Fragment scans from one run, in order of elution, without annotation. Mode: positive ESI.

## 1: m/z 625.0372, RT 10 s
331.9549 1%
393.9717 2%
413.9773 2%
415.9738 1%
455.9884 2%
475.9941 3%
477.9894 4%
540.0065 12%
541.0070 2%
558.0167 4%
622.0289 100%
623.0319 18%

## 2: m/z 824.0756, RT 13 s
200.2406 18%
203.0530 100%
204.0596 5%
644.0113 39%
645.0083 4%

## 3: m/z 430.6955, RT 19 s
80.9491 2%
82.9432 2%
136.0909 4%
137.0969 9%
164.0835 16%
165.0916 100%
166.0953 12%
177.0923 2%
205.1220 4%

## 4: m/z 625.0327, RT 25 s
393.9695 2%
413.9762 2%
415.9726 2%
455.9889 2%
475.9940 3%
477.9894 4%
540.0056 11%
541.0090 1%
558.0172 4%
622.0286 100%
623.0316 17%

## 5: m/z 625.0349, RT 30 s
331.9540 1%
393.9711 2%
413.9756 1%
415.9732 2%
455.9882 2%
475.9946 2%
477.9899 4%
540.0059 11%
541.0079 1%
558.0170 4%
622.0293 100%
623.0321 17%

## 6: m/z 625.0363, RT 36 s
393.9709 2%
413.9770 1%
415.9736 1%
455.9857 2%
475.9941 2%
477.9896 4%
540.0062 10%
541.0097 1%
558.0172 4%
622.0291 100%
623.0322 18%

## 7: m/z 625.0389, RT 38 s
393.9710 2%
413.9785 1%
415.9730 1%
455.9872 2%
475.9933 2%
477.9899 4%
540.0062 11%
541.0081 1%
558.0162 4%
622.0288 100%
623.0314 18%

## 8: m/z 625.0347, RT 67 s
393.9719 2%
413.9775 1%
415.9718 1%
455.9886 2%
475.9944 2%
477.9898 4%
540.0059 10%
541.0092 1%
558.0168 4%
622.0289 100%
623.0316 18%

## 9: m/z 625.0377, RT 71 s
331.9548 1%
351.9609 1%
393.9718 2%
413.9778 2%
415.9727 1%
455.9875 2%
475.9947 3%
477.9893 4%
540.0062 11%
541.0097 2%
558.0173 4%
622.0289 100%
623.0313 18%

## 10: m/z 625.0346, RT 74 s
331.9547 1%
393.9695 2%
413.9777 1%
415.9724 1%
455.9873 2%
475.9934 2%
477.9893 4%
540.0060 11%
541.0090 2%
558.0168 4%
622.0290 100%
623.0318 18%

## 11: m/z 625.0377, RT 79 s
331.9540 1%
393.9708 2%
413.9777 2%
415.9730 2%
455.9882 2%
475.9930 3%
477.9893 4%
540.0063 11%
541.0091 1%
558.0167 4%
622.0290 100%
623.0319 17%

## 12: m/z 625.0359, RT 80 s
331.9544 1%
393.9701 2%
413.9776 2%
415.9730 1%
455.9876 2%
475.9932 3%
477.9893 5%
540.0060 12%
541.0099 2%
558.0166 4%
622.0288 100%
623.0320 17%

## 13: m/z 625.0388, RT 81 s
393.9718 2%
413.9763 1%
415.9728 1%
455.9881 2%
475.9942 2%
477.9904 4%
540.0063 11%
541.0080 1%
558.0161 3%
622.0291 100%
623.0316 18%

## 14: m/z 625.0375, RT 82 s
331.9530 1%
393.9708 2%
413.9774 2%
415.9727 1%
455.9884 2%
475.9930 2%
477.9902 4%
540.0058 10%
541.0092 2%
558.0161 4%
622.0289 100%
623.0322 18%

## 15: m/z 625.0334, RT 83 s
331.9545 1%
393.9709 2%
413.9772 2%
415.9723 2%
455.9878 2%
475.9948 3%
477.9905 4%
540.0063 12%
541.0090 2%
558.0173 4%
622.0290 100%
623.0320 18%

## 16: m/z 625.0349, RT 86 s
393.9698 2%
413.9765 1%
415.9732 1%
455.9872 2%
475.9948 2%
477.9902 4%
540.0055 10%
541.0083 1%
558.0158 4%
622.0289 100%
623.0313 18%

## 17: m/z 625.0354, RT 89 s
393.9709 2%
413.9767 1%
415.9729 2%
455.9882 2%
475.9940 2%
477.9901 4%
540.0056 10%
541.0078 1%
558.0179 4%
622.0289 100%
623.0314 18%

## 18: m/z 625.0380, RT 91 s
393.9715 2%
413.9776 1%
415.9724 2%
455.9878 2%
475.9928 2%
477.9887 4%
540.0065 11%
541.0093 2%
558.0165 4%
622.0283 100%
623.0314 18%

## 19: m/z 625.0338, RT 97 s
393.9699 2%
413.9755 1%
415.9718 1%
455.9881 2%
475.9937 2%
477.9901 4%
540.0059 10%
541.0084 1%
558.0157 4%
622.0288 100%
623.0318 18%

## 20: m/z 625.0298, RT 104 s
331.9547 1%
393.9702 2%
413.9770 2%
415.9743 2%
455.9882 2%
475.9938 2%
477.9893 4%
540.0062 11%
541.0095 1%
558.0161 4%
622.0294 100%
623.0322 17%

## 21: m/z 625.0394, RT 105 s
331.9546 1%
393.9707 2%
413.9774 1%
415.9724 1%
455.9868 2%
475.9949 2%
477.9898 4%
540.0062 11%
541.0103 1%
558.0165 4%
622.0290 100%
623.0316 17%

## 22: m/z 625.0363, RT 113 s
331.9533 1%
393.9704 2%
413.9765 2%
415.9735 1%
455.9868 2%
475.9940 2%
477.9899 4%
540.0060 11%
541.0084 1%
558.0163 4%
622.0286 100%
623.0312 18%

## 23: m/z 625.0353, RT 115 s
331.9536 1%
393.9713 2%
413.9781 2%
415.9727 2%
455.9880 2%
475.9940 3%
477.9901 4%
540.0069 11%
541.0079 1%
558.0180 4%
622.0291 100%
623.0322 17%

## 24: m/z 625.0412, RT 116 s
331.9537 1%
393.9708 2%
413.9766 1%
415.9739 1%
455.9874 2%
475.9936 2%
477.9888 4%
540.0065 11%
541.0096 1%
558.0177 4%
622.0290 100%
623.0317 18%

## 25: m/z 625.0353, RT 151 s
331.9545 1%
393.9713 2%
413.9770 2%
415.9728 2%
455.9878 2%
475.9944 3%
477.9904 4%
540.0059 11%
541.0099 2%
558.0162 4%
622.0289 100%
623.0319 18%

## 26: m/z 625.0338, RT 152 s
331.9535 1%
393.9721 2%
413.9770 2%
415.9725 2%
455.9879 2%
475.9936 2%
477.9894 4%
540.0065 11%
541.0087 1%
558.0167 4%
622.0288 100%
623.0316 17%

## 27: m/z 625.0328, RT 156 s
331.9543 1%
393.9716 3%
413.9765 2%
415.9728 2%
455.9874 2%
475.9941 2%
477.9896 4%
540.0064 11%
541.0095 2%
558.0167 4%
622.0289 100%
623.0321 18%

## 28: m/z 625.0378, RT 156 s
393.9709 2%
413.9775 1%
415.9723 2%
455.9879 2%
475.9936 2%
477.9896 4%
540.0063 11%
541.0101 1%
558.0170 3%
622.0288 100%
623.0316 18%

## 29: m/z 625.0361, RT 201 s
331.9548 1%
393.9717 2%
413.9773 1%
415.9732 1%
455.9882 2%
475.9946 2%
477.9892 4%
540.0060 10%
541.0081 1%
558.0168 3%
622.0289 100%
623.0312 18%

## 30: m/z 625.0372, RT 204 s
331.9539 1%
393.9711 2%
413.9764 2%
415.9733 2%
455.9886 2%
475.9942 2%
477.9895 4%
540.0063 11%
541.0107 1%
558.0167 4%
622.0291 100%
623.0321 17%

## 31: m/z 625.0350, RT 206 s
393.9711 2%
413.9783 1%
415.9726 1%
455.9876 2%
475.9947 2%
477.9897 4%
540.0057 11%
541.0093 2%
558.0167 4%
622.0286 100%
623.0320 18%

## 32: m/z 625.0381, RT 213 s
331.9543 1%
393.9698 2%
413.9779 2%
415.9734 1%
455.9881 2%
475.9943 2%
477.9895 4%
540.0058 11%
541.0092 1%
558.0159 4%
622.0289 100%
623.0315 18%

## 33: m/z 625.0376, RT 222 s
331.9536 1%
393.9709 2%
413.9760 2%
415.9740 1%
455.9875 2%
475.9940 2%
477.9884 4%
540.0057 11%
541.0093 1%
558.0168 4%
622.0286 100%
623.0317 18%

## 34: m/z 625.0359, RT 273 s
393.9716 2%
413.9768 1%
415.9727 2%
455.9882 2%
475.9943 2%
477.9900 4%
540.0064 11%
541.0086 1%
558.0175 4%
622.0293 100%
623.0317 17%

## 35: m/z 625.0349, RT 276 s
393.9717 2%
413.9776 1%
415.9724 1%
455.9880 2%
475.9930 2%
477.9888 4%
540.0060 10%
541.0099 1%
558.0177 4%
622.0289 100%
623.0316 18%

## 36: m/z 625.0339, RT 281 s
393.9718 2%
413.9777 1%
415.9723 1%
455.9883 2%
475.9948 2%
477.9911 4%
540.0061 10%
541.0079 1%
558.0162 4%
622.0290 100%
623.0320 18%

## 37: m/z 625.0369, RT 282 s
331.9548 1%
393.9710 2%
413.9781 2%
415.9729 2%
455.9857 2%
475.9939 3%
477.9895 4%
540.0061 11%
541.0083 2%
558.0166 4%
622.0289 100%
623.0320 18%

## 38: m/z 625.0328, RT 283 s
331.9530 1%
393.9706 2%
413.9766 1%
415.9738 1%
455.9873 2%
475.9946 2%
477.9896 4%
540.0061 10%
541.0099 1%
558.0159 4%
622.0289 100%
623.0316 17%

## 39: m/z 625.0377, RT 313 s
331.9541 1%
393.9714 2%
413.9787 2%
415.9733 2%
455.9881 2%
475.9937 3%
477.9890 5%
540.0064 12%
541.0098 2%
558.0162 4%
622.0292 100%
623.0319 18%

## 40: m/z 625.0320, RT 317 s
331.9540 1%
393.9714 2%
413.9774 2%
415.9718 2%
455.9871 2%
475.9933 2%
477.9894 4%
540.0063 12%
541.0084 2%
558.0159 4%
622.0287 100%
623.0317 18%

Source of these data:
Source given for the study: food metagenome
Mass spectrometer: maXis
Study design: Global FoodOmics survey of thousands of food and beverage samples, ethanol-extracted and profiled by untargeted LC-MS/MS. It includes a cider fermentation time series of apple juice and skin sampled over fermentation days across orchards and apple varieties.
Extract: ethanol-water
Method: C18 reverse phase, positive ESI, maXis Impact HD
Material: food
Study: GFOP - Food - Plate1-26;28
